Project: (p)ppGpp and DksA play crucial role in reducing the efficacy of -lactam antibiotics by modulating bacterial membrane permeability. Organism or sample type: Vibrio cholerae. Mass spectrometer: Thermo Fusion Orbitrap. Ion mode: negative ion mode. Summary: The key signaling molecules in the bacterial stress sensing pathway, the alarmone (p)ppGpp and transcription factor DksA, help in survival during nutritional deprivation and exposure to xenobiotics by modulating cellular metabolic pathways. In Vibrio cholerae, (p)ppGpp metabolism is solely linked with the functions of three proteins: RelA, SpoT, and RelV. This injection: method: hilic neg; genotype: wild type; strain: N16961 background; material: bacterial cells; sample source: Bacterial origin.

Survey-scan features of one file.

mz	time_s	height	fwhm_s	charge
495.8911	170	2.6e4	9	-
358.0549	170	2.5e4	7	-
332.0520	170	2.5e4	7	-
571.8209	170	2.1e4	7	-
376.2360	170	2.0e4	9	-
430.1107	170	1.9e4	9	-
391.2969	170	1.6e4	7	-
202.9874	170	1.5e4	35	-
569.8237	170	1.4e4	7	-
499.8858	170	1.3e4	7	-
384.0027	170	1.2e4	7	-
161.0090	170	1.1e4	39	-
407.9818	170	1.0e4	7	-
524.1010	170	9.0e3	7	-
300.8694	170	8.9e3	18	-
599.1959	170	7.0e3	7	-
433.6486	170	6.8e3	25	-
292.8379	170	6.0e3	16	-
238.0756	171	2.5e4	7	-
130.0508	171	1.9e4	7	-
278.8221	171	7.1e3	9	-
710.3492	171	5.9e3	21	-
119.9468	173	3.0e4	25	-
224.0677	173	2.5e4	5	-
316.1880	173	1.7e4	20	-
614.4507	173	1.7e4	37	-
175.0611	173	1.5e4	28	-
268.7933	173	1.1e4	16	-
121.9439	173	1.1e4	20	-
326.2087	173	1.0e4	12	-
417.3225	173	9.3e3	110	-
276.8247	173	9.1e3	18	-
509.5784	173	8.2e3	30	-
694.3750	173	7.6e3	20	-
366.7702	173	6.9e3	11	-
524.5441	173	6.3e3	12	-
102.0276	173	5.4e3	12	-
103.0035	175	2.9e4	37	-
706.3546	175	1.7e4	25	-
146.9658	175	1.3e4	18	-
390.2038	175	1.1e4	9	-
133.0141	175	8.1e3	28	-
672.4099	175	7.6e3	20	-
764.3135	175	6.6e3	11	-
199.0976	175	6.5e3	18	-
140.9859	175	6.0e3	27	-
229.1558	177	5.1e4	9	-
99.0086	177	3.4e4	9	-
336.1584	177	3.2e4	9	-
387.2253	177	8.4e3	7	-
411.3230	177	7.7e3	11	-
197.0092	179	4.6e4	7	-
302.1723	179	3.6e4	9	-
146.0821	179	2.7e4	7	-
161.0454	179	2.1e4	11	-
144.0301	179	1.3e4	9	-
476.1425	179	8.0e3	7	-
288.1567	180	5.4e4	9	-
154.9655	180	4.3e4	7	-
201.1245	180	4.1e4	7	-
229.0831	180	3.8e4	7	-
649.7135	180	3.8e4	7	-
129.0192	180	3.6e4	11	-
187.1087	180	3.6e4	7	-
343.1988	180	3.3e4	7	-
185.0221	180	3.1e4	7	-
102.0195	180	3.0e4	7	-
85.0293	180	2.8e4	9	-
272.1618	180	2.6e4	9	-
286.1774	180	2.3e4	5	-
127.0763	180	2.1e4	12	-
188.0387	180	2.0e4	7	-
163.0611	180	1.8e4	11	-
199.0378	180	1.6e4	9	-
203.0561	180	1.5e4	7	-
159.0298	180	1.2e4	18	-
328.1880	180	1.2e4	7	-
113.0355	180	9.6e3	12	-
126.0195	180	9.1e3	11	-
400.8351	180	7.0e3	12	-
149.0454	182	5.1e4	9	-
244.1304	182	3.2e4	7	-
250.9732	182	3.0e4	14	-
313.0791	182	2.6e4	7	-
614.2735	182	2.4e4	7	-
111.0086	182	2.3e4	9	-
235.0759	182	1.9e4	7	-
173.0454	182	1.8e4	9	-
199.9693	182	1.7e4	11	-
207.0511	182	1.7e4	14	-
145.0141	182	1.3e4	11	-
298.1774	182	1.2e4	7	-
291.0521	182	1.1e4	7	-
156.0665	182	8.5e3	20	-
178.9518	182	7.5e3	11	-
169.8771	182	7.4e3	92	-
355.0887	182	7.3e3	9	-
254.9681	182	6.4e3	57	-
165.0321	182	5.3e3	11	-
141.0556	184	4.4e4	9	-
175.0724	184	3.8e4	9	-
297.1532	184	2.8e4	161	-
304.1516	184	2.7e4	9	-
141.9236	184	2.5e4	142	-
392.1829	184	1.6e4	12	-
132.0665	184	1.6e4	7	-
277.9922	184	1.2e4	14	-
252.9703	184	1.1e4	14	-
499.6500	184	9.5e3	11	-
212.0751	184	7.8e3	113	-
382.8864	184	7.0e3	181	-
187.0248	184	6.4e3	12	-
242.9854	186	3.7e4	41	-
241.2174	186	2.5e4	185	-
215.1038	186	2.0e4	7	-
191.1077	186	1.7e4	113	-
375.1311	186	1.7e4	27	-
97.0657	186	1.6e4	7	-
126.0171	186	1.2e4	50	-
244.9825	186	1.1e4	80	-
177.0920	186	1.0e4	186	-
391.0212	186	9.9e3	220	-
158.9117	186	9.2e3	39	-
687.4788	186	8.8e3	57	-
257.0893	186	8.3e3	14	-
673.9654	186	7.9e3	20	-
406.9495	186	7.8e3	62	-
72.9929	186	7.5e3	83	-
229.0355	186	6.6e3	7	-
435.1524	186	5.9e3	16	-
219.1755	186	5.1e3	18	-
155.0016	187	5.2e4	179	-
284.9158	187	5.1e4	7	-
193.0118	187	3.7e4	9	-
432.7809	187	3.6e4	9	-
244.9626	187	3.1e4	7	-
430.7837	187	3.0e4	9	-
266.9446	187	2.9e4	9	-
270.9553	187	2.6e4	7	-
205.1598	187	2.5e4	129	-
506.7134	187	2.3e4	9	-
340.8771	187	2.2e4	7	-
434.7784	187	2.2e4	7	-
98.9667	187	2.2e4	16	-
467.2441	187	1.9e4	78	1
309.9375	187	1.9e4	7	-
504.7165	187	1.8e4	7	-
508.7107	187	1.8e4	7	-
358.1986	187	1.7e4	9	-
416.8069	187	1.7e4	7	-
342.8745	187	1.6e4	7	-
414.8099	187	1.5e4	7	-
360.8459	187	1.4e4	7	-
99.0450	187	1.3e4	20	-
490.7396	187	1.3e4	9	-
714.5348	187	8.7e3	7	-
160.9113	187	8.2e3	82	-
312.7337	187	7.6e3	18	-
113.0606	187	7.6e3	67	-
293.0032	187	7.3e3	51	-
720.4903	187	6.4e3	14	-
408.9465	187	5.5e3	60	-
72.0089	187	5.5e3	50	-
411.1079	189	3.2e4	12	-
213.9849	189	2.9e4	7	-
83.0501	189	2.8e4	9	-
580.6462	189	1.7e4	9	-
372.2143	189	1.6e4	11	-
279.2331	189	1.2e4	167	-
413.1049	189	1.2e4	12	-
135.9708	189	1.2e4	108	-
566.6695	189	1.0e4	7	-
385.3075	189	7.2e3	7	-
316.7283	189	6.8e3	18	-
238.8011	189	6.5e3	14	-
207.1391	189	6.3e3	16	-
243.0063	189	5.8e3	20	-
298.1565	189	5.5e3	23	-
247.1705	191	4.4e4	181	-
389.2911	191	2.1e4	112	-
314.7309	191	1.2e4	12	-
114.9339	191	1.2e4	41	-
300.7491	191	9.8e3	58	-
96.0089	191	8.4e3	106	-
190.8611	191	7.5e3	58	-
343.7421	191	6.9e3	99	-
240.7983	191	6.3e3	12	-
491.6073	191	6.3e3	53	-
583.5113	191	6.3e3	60	-
511.5757	191	6.1e3	12	-
119.9468	193	5.3e4	57	-
480.5622	193	2.7e4	57	-
137.9178	193	2.2e4	58	-
162.9398	193	2.1e4	57	-
121.9439	193	1.8e4	60	-
688.3833	193	1.7e4	55	-
616.4480	193	1.6e4	28	-
542.5152	193	1.6e4	57	-
560.4867	193	1.3e4	58	-
294.1793	193	1.2e4	30	-
